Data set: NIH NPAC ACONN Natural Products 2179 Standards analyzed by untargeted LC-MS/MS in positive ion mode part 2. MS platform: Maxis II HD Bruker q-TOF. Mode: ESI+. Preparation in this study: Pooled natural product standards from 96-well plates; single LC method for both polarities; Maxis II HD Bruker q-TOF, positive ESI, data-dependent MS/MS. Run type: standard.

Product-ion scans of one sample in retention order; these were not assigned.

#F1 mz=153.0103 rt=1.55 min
m/z 97.008 <10000> 78.995 <4451> 141.017 <4287> 140.978 <3491> 110.019 <2432> 104.995 <2129> 123.008 <1707> 132.012 <1095> 109.011 <1072> 101.019 <1055>

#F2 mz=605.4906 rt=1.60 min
m/z 170.957 <10000> 545.487 <8916> 152.947 <5649> 155.934 <3535> 545.982 <2366> 188.967 <2281> 575.492 <2115> 566.482 <1682> 173.945 <1183> 137.922 <1062>

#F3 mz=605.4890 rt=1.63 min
m/z 170.958 <10000> 545.488 <6768> 152.947 <4309> 188.971 <1724> 545.989 <1522> 565.963 <1372> 155.935 <1168> 137.923 <1051> 575.497 <1039> 566.495 <937>

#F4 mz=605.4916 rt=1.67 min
m/z 545.487 <10000> 170.958 <8828> 152.948 <4231> 545.985 <1760> 188.968 <1727> 172.953 <1378> 536.484 <1209> 575.495 <1114> 155.932 <984> 150.953 <895>

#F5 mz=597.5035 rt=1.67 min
m/z 528.497 <10000> 519.488 <3059> 507.499 <1578> 529.001 <1534> 154.988 <1356> 537.498 <1004> 136.974 <984> 545.960 <886> 565.970 <876> 451.498 <872>

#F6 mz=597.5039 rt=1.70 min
m/z 528.500 <10000> 528.998 <1997> 519.489 <1910> 507.500 <1582> 395.482 <1569> 154.986 <1092> 247.932 <729> 136.980 <706> 519.990 <623> 451.493 <579>

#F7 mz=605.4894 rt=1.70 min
m/z 170.957 <10000> 545.488 <9751> 152.947 <5791> 575.491 <3010> 545.993 <2411> 247.932 <1578> 188.965 <1512> 171.962 <1087> 150.952 <1080> 137.927 <1050>

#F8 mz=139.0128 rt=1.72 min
m/z 97.007 <10000> 78.997 <3015> 88.991 <1675> 99.005 <1181> 122.969 <1024> 109.011 <932> 120.990 <911> 104.960 <729> 96.002 <576> 88.974 <538>

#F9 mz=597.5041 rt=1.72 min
m/z 528.498 <10000> 519.489 <2783> 528.994 <2546> 537.496 <1809> 451.492 <1249> 507.512 <1151> 565.959 <1025> 136.976 <627> 413.942 <566> 172.999 <546>

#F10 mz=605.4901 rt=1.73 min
m/z 170.957 <10000> 545.488 <8779> 152.947 <4695> 545.987 <2891> 575.490 <1823> 155.935 <1771> 137.925 <1580> 453.954 <1505> 565.960 <1246> 546.488 <1055>

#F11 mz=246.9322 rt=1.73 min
m/z 159.008 <10000> 186.928 <9521> 171.904 <8237> 187.002 <6611> 153.894 <5854> 143.983 <4348> 143.011 <4277> 168.919 <4236> 125.001 <4062> 168.992 <2715>

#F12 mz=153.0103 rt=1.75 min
m/z 97.008 <10000> 78.997 <3892> 141.015 <2791> 140.981 <2739> 101.017 <2196> 109.011 <1581> 79.021 <1310> 122.968 <1250> 123.009 <1246> 110.019 <1212>

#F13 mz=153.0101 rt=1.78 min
m/z 97.007 <10000> 141.016 <4324> 140.981 <3762> 78.995 <3430> 101.012 <2612> 123.006 <2345> 118.017 <2072> 139.001 <1818> 104.996 <1516> 122.970 <1146>

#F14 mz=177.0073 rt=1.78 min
m/z 95.009 <10000> 104.013 <3447> 86.003 <2126> 116.005 <2065> 117.003 <2015> 118.000 <1901> 96.007 <1804> 125.011 <1320> 97.006 <1237> 105.012 <1094>

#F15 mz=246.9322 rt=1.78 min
m/z 159.007 <10000> 186.928 <9585> 171.904 <6167> 153.893 <4539> 143.984 <4268> 189.914 <3926> 187.004 <3669> 168.992 <3562> 125.004 <2942> 168.917 <2703>

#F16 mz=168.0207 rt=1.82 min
m/z 108.016 <10000> 101.998 <9907> 109.007 <4973> 138.018 <4863> 101.004 <4336> 100.002 <3958> 138.993 <2886> 111.002 <2656> 72.937 <1523> 110.004 <1373>

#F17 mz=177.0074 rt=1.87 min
m/z 95.009 <10000> 104.015 <5894> 96.006 <3088> 116.006 <2620> 105.011 <2491> 117.003 <1951> 86.003 <1826> 86.997 <1175> 118.000 <1167> 97.004 <1099>

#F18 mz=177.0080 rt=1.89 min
m/z 95.008 <10000> 104.014 <5249> 86.003 <4614> 96.004 <3083> 116.007 <2427> 117.003 <1383> 105.012 <1285> 147.006 <1256> 86.998 <1239> 97.004 <1151>

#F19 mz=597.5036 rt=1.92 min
m/z 528.494 <10000> 519.502 <2153> 193.049 <1787> 136.973 <1730> 451.490 <1019> 565.952 <989> 528.992 <966> 529.496 <954> 537.492 <903> 498.487 <827>

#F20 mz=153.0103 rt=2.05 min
m/z 97.008 <10000> 78.997 <4304> 140.979 <2908> 141.015 <2542> 110.021 <1697> 101.012 <1611> 79.019 <1371> 141.987 <1030> 123.008 <922> 104.993 <800>

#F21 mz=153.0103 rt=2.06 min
m/z 97.007 <10000> 78.997 <3979> 140.981 <3171> 141.015 <2209> 101.014 <2061> 141.990 <1792> 104.994 <1429> 123.007 <1346> 79.019 <1207> 109.011 <1151>

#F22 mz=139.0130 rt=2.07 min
m/z 97.008 <10000> 78.995 <2727> 122.970 <1348> 98.001 <1163> 120.987 <959> 99.012 <934> 109.011 <765> 104.962 <621> 125.950 <519> 79.019 <491>

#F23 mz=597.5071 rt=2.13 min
m/z 528.496 <10000> 537.502 <2610> 519.492 <2394> 154.986 <1335> 520.493 <978> 442.489 <944> 529.492 <912> 565.948 <789> 507.499 <745> 529.000 <713>

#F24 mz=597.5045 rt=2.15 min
m/z 528.497 <10000> 451.496 <2695> 528.998 <2483> 154.988 <2395> 519.495 <2366> 498.489 <2200> 537.498 <1921> 545.957 <1721> 136.973 <1398> 565.966 <1378>

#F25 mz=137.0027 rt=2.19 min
m/z 95.999 <10000> 86.993 <7812> 95.009 <6519> 77.988 <5610> 104.014 <4297> 87.995 <2059> 116.007 <1956> 86.004 <1953> 102.000 <1187> 108.011 <1113>

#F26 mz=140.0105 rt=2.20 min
m/z 97.009 <10000> 99.003 <9243> 78.996 <2720> 124.962 <1412> 134.977 <1333> 123.972 <1217> 80.995 <1053> 90.989 <1016> 108.990 <950> 120.026 <919>

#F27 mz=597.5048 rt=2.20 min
m/z 528.497 <10000> 519.497 <2347> 507.505 <1139> 529.005 <1064> 136.972 <865> 154.987 <865> 537.501 <865> 529.496 <813> 519.714 <745> 545.949 <731>

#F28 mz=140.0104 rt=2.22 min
m/z 97.008 <10000> 88.991 <3425> 78.996 <2991> 124.964 <2991> 99.005 <1493> 108.973 <1013> 78.961 <990> 113.022 <755> 108.997 <523> 117.002 <463>

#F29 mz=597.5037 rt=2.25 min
m/z 528.495 <10000> 519.489 <2607> 537.503 <1744> 529.505 <1495> 136.974 <1396> 520.004 <1370> 395.486 <968> 453.947 <947> 95.012 <928> 529.001 <871>

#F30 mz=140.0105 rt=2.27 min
m/z 97.007 <10000> 99.004 <7983> 78.996 <5234> 119.014 <2590> 93.994 <2174> 122.991 <1996> 104.954 <1952> 101.992 <1757> 104.971 <1686> 125.956 <1669>

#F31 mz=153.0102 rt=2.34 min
m/z 97.008 <10000> 141.016 <4062> 123.009 <3936> 140.980 <3655> 78.997 <2893> 79.020 <2588> 110.019 <2310> 101.012 <2096> 122.969 <2046> 139.001 <1755>

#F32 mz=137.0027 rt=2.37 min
m/z 86.993 <10000> 95.998 <8857> 95.010 <7598> 104.014 <5146> 77.988 <4727> 86.003 <3684> 87.997 <1986> 97.006 <1624> 76.997 <1060> 105.002 <1040>

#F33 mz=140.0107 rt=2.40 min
m/z 97.007 <10000> 99.006 <6196> 124.965 <5054> 78.997 <4517> 109.005 <3467> 98.002 <1780> 116.985 <1533> 80.988 <1505> 108.970 <1104> 95.992 <1013>

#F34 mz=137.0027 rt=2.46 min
m/z 95.009 <10000> 95.999 <8657> 86.993 <8452> 104.014 <3535> 77.988 <2062> 86.003 <1759> 116.006 <1124> 97.001 <737> 125.011 <737> 95.034 <581>

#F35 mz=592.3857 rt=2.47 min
m/z 592.388 <10000> 574.382 <1196> 575.375 <710> 251.179 <630> 124.112 <410> 126.129 <335> 70.066 <332> 159.116 <313> 556.366 <270> 107.086 <222>

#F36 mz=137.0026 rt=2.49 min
m/z 95.009 <10000> 86.993 <7344> 95.999 <7021> 104.014 <6938> 77.988 <2289> 116.006 <1812> 86.003 <1166> 97.003 <1029> 76.999 <887> 87.995 <750>

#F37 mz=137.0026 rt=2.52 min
m/z 95.008 <10000> 95.999 <6914> 104.015 <5571> 86.992 <5425> 86.004 <2231> 77.987 <1726> 116.005 <1635> 125.011 <1144> 97.000 <776> 105.016 <671>

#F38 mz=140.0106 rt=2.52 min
m/z 97.007 <10000> 78.993 <4565> 124.967 <3770> 99.003 <3508> 80.992 <2849> 88.992 <2052> 117.014 <1832> 110.011 <1826> 87.993 <1676> 103.994 <1428>

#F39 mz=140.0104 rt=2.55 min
m/z 99.003 <10000> 97.007 <9868> 78.992 <6533> 125.003 <5835> 122.970 <3950> 102.999 <3909> 110.984 <3120> 79.986 <2810> 92.974 <2786> 110.009 <2786>

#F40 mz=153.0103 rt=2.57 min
m/z 97.007 <10000> 101.016 <3608> 140.980 <3018> 104.994 <2468> 123.010 <2065> 141.988 <1765> 141.017 <1726> 122.972 <1522> 79.019 <1519> 88.989 <1298>

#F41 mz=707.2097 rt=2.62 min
m/z 365.103 <10000> 334.165 <2100> 366.108 <1385> 365.194 <1093> 263.082 <688> 365.154 <635> 213.045 <592> 304.127 <482> 231.062 <386> 137.061 <373>

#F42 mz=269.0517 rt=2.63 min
m/z 257.035 <10000> 147.046 <8789> 119.050 <8188> 91.055 <5249> 211.030 <4983> 79.022 <4175> 245.078 <2930> 213.043 <2795> 86.004 <2487> 263.084 <2340>

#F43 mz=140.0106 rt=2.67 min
m/z 99.004 <10000> 78.996 <4155> 97.007 <3831> 79.022 <2620> 125.975 <2045> 124.963 <1963> 81.018 <1713> 80.025 <1203> 122.972 <1158> 119.012 <1048>

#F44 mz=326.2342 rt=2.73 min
m/z 188.926 <10000> 173.903 <7520> 186.928 <5825> 248.927 <4834> 170.915 <3699> 191.915 <3479> 92.901 <3257> 189.917 <3208> 81.062 <2386> 95.084 <2351>

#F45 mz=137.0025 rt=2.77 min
m/z 95.009 <10000> 86.993 <8071> 95.998 <6978> 104.014 <4692> 77.987 <2180> 86.003 <2119> 116.006 <1569> 77.000 <703> 97.000 <555> 125.010 <475>

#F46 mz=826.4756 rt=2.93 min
m/z 409.346 <10000> 437.343 <7075> 203.181 <6333> 455.355 <5645> 189.164 <3530> 187.148 <2993> 259.172 <2964> 163.149 <2350> 391.337 <2272> 207.174 <2196>

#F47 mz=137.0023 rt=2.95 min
m/z 95.009 <10000> 86.993 <9927> 104.013 <8018> 95.998 <4175> 86.002 <3606> 116.005 <3103> 77.988 <2062> 97.005 <1455> 87.926 <1326> 88.006 <1188>

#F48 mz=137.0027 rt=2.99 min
m/z 95.010 <10000> 86.993 <9985> 95.999 <8389> 104.015 <6694> 86.004 <3315> 116.006 <2622> 77.987 <2079> 117.007 <1202> 97.004 <991> 109.063 <695>

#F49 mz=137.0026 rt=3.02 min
m/z 95.009 <10000> 95.998 <7998> 86.993 <6499> 104.014 <3447> 86.003 <2250> 77.989 <1079> 116.004 <869> 125.007 <709> 96.999 <688> 87.992 <499>

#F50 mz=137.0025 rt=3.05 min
m/z 95.009 <10000> 86.993 <6323> 95.999 <5693> 104.016 <5586> 86.004 <1886> 77.988 <1816> 116.006 <1584> 87.995 <854> 107.001 <763> 86.970 <756>

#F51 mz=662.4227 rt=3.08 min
m/z 662.425 <10000> 86.096 <3201> 183.150 <2313> 308.197 <2239> 195.118 <1903> 549.345 <1846> 211.145 <1614> 634.425 <1559> 266.147 <1293> 478.294 <1153>

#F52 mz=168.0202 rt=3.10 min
m/z 101.998 <10000> 108.016 <7461> 100.002 <6626> 101.006 <4897> 138.018 <4041> 110.011 <2773> 109.007 <2771> 138.991 <2201> 92.993 <2065> 111.003 <1964>

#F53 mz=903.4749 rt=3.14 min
m/z 155.034 <10000> 79.021 <4426> 437.344 <3452> 409.349 <3333> 203.179 <3188> 189.164 <2336> 173.045 <1914> 455.354 <1611> 191.054 <1214> 177.164 <1092>

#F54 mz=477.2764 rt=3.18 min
m/z 169.077 <10000> 477.278 <7417> 170.082 <911> 241.097 <494> 119.086 <441> 105.071 <418> 93.071 <357> 195.090 <326> 164.107 <299> 81.069 <221>

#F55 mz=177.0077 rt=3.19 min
m/z 95.009 <10000> 104.013 <4368> 96.006 <3579> 86.003 <2849> 116.007 <2385> 117.004 <1587> 86.996 <1581> 105.013 <1417> 118.001 <1202> 125.010 <1111>

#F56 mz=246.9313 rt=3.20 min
m/z 186.928 <10000> 171.906 <6431> 159.007 <6079> 153.894 <5010> 187.002 <4565> 168.919 <4387> 143.012 <3477> 143.984 <2290> 189.916 <2002> 168.991 <1738>

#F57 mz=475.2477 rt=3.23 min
m/z 163.148 <10000> 259.170 <4338> 159.117 <3296> 291.196 <2917> 107.087 <2898> 199.151 <2871> 147.079 <2756> 93.070 <2610> 119.085 <2117> 161.098 <2037>

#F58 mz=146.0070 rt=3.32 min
m/z 95.009 <10000> 104.016 <3909> 96.000 <3765> 116.911 <3210> 86.004 <2776> 116.007 <2739> 86.990 <2568> 134.921 <2194> 124.988 <1541> 73.978 <1259>

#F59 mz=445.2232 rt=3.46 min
m/z 325.148 <10000> 295.140 <5298> 343.158 <3521> 279.138 <3118> 297.153 <2725> 307.134 <2496> 252.117 <2462> 93.070 <2256> 289.127 <2144> 344.160 <2075>

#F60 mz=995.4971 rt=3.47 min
m/z 311.166 <10000> 293.155 <3376> 431.250 <2289> 312.165 <1934> 329.179 <1689> 265.160 <1401> 275.143 <1102> 209.097 <1082> 327.156 <984> 313.176 <954>

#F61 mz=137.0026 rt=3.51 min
m/z 95.008 <10000> 86.993 <5010> 95.998 <4604> 104.015 <3906> 77.987 <1970> 116.006 <1388> 86.003 <1230> 87.013 <318> 81.995 <292> 125.008 <253>

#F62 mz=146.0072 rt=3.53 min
m/z 95.009 <10000> 86.993 <4780> 104.015 <3340> 95.999 <3091> 108.960 <2546> 90.948 <2202> 72.936 <1198> 77.986 <1157> 71.929 <1040> 86.002 <978>

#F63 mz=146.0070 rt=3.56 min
m/z 95.009 <10000> 104.014 <8345> 86.993 <6260> 134.919 <2913> 86.004 <2742> 90.947 <2742> 95.999 <2477> 116.909 <1908> 72.936 <1896> 70.959 <1707>

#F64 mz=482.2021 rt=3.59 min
m/z 482.203 <10000> 450.180 <1198> 200.018 <839> 172.996 <554> 174.002 <521> 451.178 <275> 388.182 <238> 301.174 <229> 299.162 <225> 142.027 <197>

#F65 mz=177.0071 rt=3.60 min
m/z 95.009 <10000> 104.014 <4670> 96.006 <3237> 86.004 <2354> 116.006 <2350> 125.011 <1525> 105.013 <1223> 117.003 <1216> 126.009 <1202> 147.005 <925>

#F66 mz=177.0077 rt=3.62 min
m/z 95.009 <10000> 104.014 <5391> 96.005 <2189> 86.003 <1919> 117.005 <1667> 116.005 <1628> 105.012 <1609> 86.993 <1547> 97.004 <1238> 118.001 <1133>

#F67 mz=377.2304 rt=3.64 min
m/z 377.231 <10000> 276.883 <1350> 347.226 <1241> 153.099 <1213> 168.997 <900> 147.021 <883> 137.107 <821> 177.122 <821> 253.102 <804> 189.051 <750>

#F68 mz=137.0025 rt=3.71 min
m/z 95.009 <10000> 86.993 <8511> 95.999 <6987> 77.988 <2177> 104.014 <1990> 86.002 <1276> 99.004 <868> 76.999 <770> 79.022 <743> 100.990 <655>

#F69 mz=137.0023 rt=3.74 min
m/z 95.010 <10000> 95.999 <6421> 86.994 <4539> 104.016 <2542> 116.006 <1533> 77.986 <1532> 86.002 <1249> 125.010 <1012> 118.951 <566> 96.997 <552>

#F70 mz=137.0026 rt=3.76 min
m/z 95.009 <10000> 95.999 <6782> 86.993 <5176> 104.015 <4648> 86.004 <2947> 77.988 <2126> 97.007 <1572> 116.007 <1186> 125.011 <836> 116.992 <768>

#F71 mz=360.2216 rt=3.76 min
m/z 107.086 <10000> 163.058 <9067> 293.160 <7207> 163.148 <6558> 169.033 <5527> 111.026 <4626> 95.085 <3596> 223.078 <3557> 233.136 <3469> 79.054 <3184>

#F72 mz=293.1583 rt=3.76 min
m/z 163.059 <10000> 169.033 <6880> 223.078 <6548> 139.957 <5210> 111.025 <4175> 143.082 <4121> 149.043 <3625> 148.033 <3596> 119.083 <3477> 137.042 <2981>

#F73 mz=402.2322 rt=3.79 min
m/z 163.149 <10000> 107.085 <7993> 119.084 <2883> 259.169 <2808> 93.070 <2566> 129.001 <2527> 157.103 <2217> 145.101 <2195> 135.116 <1765> 143.085 <1576>

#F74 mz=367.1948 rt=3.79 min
m/z 145.101 <10000> 157.101 <6772> 143.086 <6401> 105.070 <5537> 199.147 <5430> 142.077 <5410> 119.085 <5000> 259.170 <4329> 129.071 <4294> 247.083 <3945>

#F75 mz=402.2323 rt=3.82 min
m/z 163.148 <10000> 93.070 <2778> 135.117 <2705> 121.102 <2556> 95.085 <2429> 231.126 <2279> 217.159 <2207> 157.104 <1908> 137.097 <1818> 289.078 <1787>

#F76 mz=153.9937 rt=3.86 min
m/z 79.020 <10000> 90.907 <1895> 120.921 <1813> 101.012 <1538> 78.013 <1375> 87.901 <1278> 90.946 <1129> 81.016 <921> 108.959 <921> 97.007 <839>

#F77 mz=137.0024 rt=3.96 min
m/z 95.998 <10000> 104.014 <9556> 86.992 <8433> 95.009 <7065> 77.988 <2457> 86.002 <1174> 116.004 <1000> 91.985 <674> 116.995 <623> 126.010 <591>

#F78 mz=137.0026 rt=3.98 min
m/z 95.010 <10000> 86.993 <8125> 104.014 <7896> 95.999 <6470> 116.009 <4771> 77.989 <2959> 86.006 <2649> 116.996 <1224> 96.084 <1180> 124.994 <1078>

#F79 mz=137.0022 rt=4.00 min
m/z 95.009 <10000> 86.992 <5630> 116.005 <3274> 96.002 <2920> 77.987 <2876> 104.013 <2014> 86.009 <1591> 101.996 <1290> 90.948 <1265> 125.009 <1038>

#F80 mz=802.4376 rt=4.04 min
m/z 802.437 <10000> 161.133 <6509> 119.087 <2135> 107.087 <1809> 189.094 <1619> 189.162 <1533> 369.213 <1224> 105.068 <1165> 123.079 <1111> 133.104 <965>

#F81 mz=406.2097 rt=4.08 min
m/z 107.085 <10000> 93.070 <6089> 163.148 <5708> 145.100 <5654> 119.087 <4368> 259.169 <4312> 157.102 <3879> 133.103 <3752> 95.085 <3569> 171.117 <3384>

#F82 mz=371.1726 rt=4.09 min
m/z 105.070 <10000> 145.102 <9307> 143.086 <8428> 133.102 <8418> 259.172 <8418> 149.096 <8330> 131.086 <7754> 157.099 <7158> 147.081 <7134> 135.080 <6938>

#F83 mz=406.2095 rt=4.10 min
m/z 157.100 <10000> 131.082 <8701> 259.169 <7715> 133.102 <6655> 107.087 <6387> 147.080 <5669> 79.053 <5288> 163.148 <4600> 161.097 <4324> 260.177 <4316>

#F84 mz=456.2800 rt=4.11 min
m/z 259.172 <10000> 107.085 <8887> 147.083 <7256> 143.081 <5479> 157.100 <5000> 121.102 <4585> 163.147 <4431> 119.085 <3992> 189.169 <3376> 213.166 <3328>

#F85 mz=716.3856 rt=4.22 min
m/z 305.178 <10000> 291.197 <8892> 259.173 <8472> 163.148 <7837> 107.086 <7427> 193.161 <7246> 119.083 <7075> 95.085 <5537> 149.095 <5161> 209.114 <4644>

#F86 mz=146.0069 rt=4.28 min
m/z 77.001 <10000> 104.013 <8101> 86.004 <7451> 95.008 <6943> 95.998 <6372> 86.993 <3679> 96.997 <3359> 108.959 <3069> 87.986 <2683> 94.966 <2444>

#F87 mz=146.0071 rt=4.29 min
m/z 95.009 <10000> 104.015 <8433> 86.994 <4316> 90.950 <4048> 86.003 <3423> 96.000 <2262> 125.959 <1973> 100.031 <1857> 94.990 <1671> 121.941 <1671>

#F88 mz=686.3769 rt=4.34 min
m/z 163.148 <10000> 259.171 <9136> 107.086 <6270> 93.072 <6055> 291.200 <5977> 291.139 <5366> 231.175 <4963> 145.102 <4446> 260.180 <4431> 309.151 <4163>

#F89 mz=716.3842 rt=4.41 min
m/z 151.076 <10000> 123.081 <4658> 139.113 <2275> 137.061 <2258> 119.059 <1838> 151.022 <1705> 169.088 <1600> 121.102 <1531> 307.191 <1531> 291.193 <1483>

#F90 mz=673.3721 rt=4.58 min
m/z 673.377 <10000> 391.195 <797> 641.355 <471> 267.125 <431> 323.186 <387> 301.190 <287> 107.082 <205> 177.112 <194> 315.136 <189> 149.060 <171>

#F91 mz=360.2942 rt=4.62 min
m/z 79.020 <10000> 282.282 <4016> 265.254 <2357> 105.046 <2148> 163.073 <2028> 111.082 <1755> 154.962 <1658> 283.280 <1377> 172.959 <1270> 124.942 <1248>

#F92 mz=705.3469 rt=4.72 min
m/z 705.350 <10000> 301.178 <1235> 331.189 <702> 317.173 <514> 423.166 <506> 397.150 <437> 673.321 <293> 396.140 <276> 302.180 <246> 299.161 <242>

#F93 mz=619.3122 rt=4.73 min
m/z 163.148 <10000> 107.085 <4390> 133.100 <2632> 601.307 <2625> 421.310 <2336> 550.271 <2096> 194.111 <2012> 293.150 <1820> 233.158 <1777> 95.086 <1748>

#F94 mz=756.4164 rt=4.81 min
m/z 259.169 <10000> 291.195 <5894> 157.099 <5566> 213.165 <4368> 119.086 <4126> 217.159 <3452> 231.174 <3345> 203.109 <3208> 107.086 <3179> 249.184 <2695>

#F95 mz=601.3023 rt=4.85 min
m/z 601.309 <10000> 107.086 <7153> 119.085 <7148> 175.059 <6084> 291.146 <5859> 221.131 <5771> 351.239 <5093> 171.118 <5039> 421.317 <4824> 183.120 <4268>

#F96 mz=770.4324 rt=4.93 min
m/z 291.195 <10000> 259.171 <8071> 163.148 <4944> 199.150 <4314> 119.085 <3579> 217.161 <3579> 213.166 <3535> 231.177 <3369> 145.102 <3081> 137.097 <2683>

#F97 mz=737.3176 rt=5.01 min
m/z 737.317 <10000> 259.129 <806> 301.175 <703> 735.495 <601> 302.184 <560> 363.174 <560> 396.143 <540> 201.072 <485> 263.082 <442> 234.816 <433>

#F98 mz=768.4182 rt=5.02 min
m/z 291.194 <10000> 259.170 <8589> 217.158 <5688> 163.148 <4441> 157.103 <4153> 93.071 <4104> 199.149 <4065> 119.086 <3923> 177.089 <3662> 159.117 <3442>

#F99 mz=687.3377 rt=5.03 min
m/z 163.150 <10000> 259.171 <7287> 107.086 <7079> 687.345 <6822> 157.102 <6215> 147.080 <4740> 421.312 <3951> 135.117 <3828> 145.103 <3724> 119.086 <3704>

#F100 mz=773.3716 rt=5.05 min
m/z 773.378 <10000> 491.193 <947> 463.164 <361> 493.210 <338> 465.188 <331> 492.203 <313> 315.189 <287> 741.342 <260> 401.182 <216> 375.160 <189>
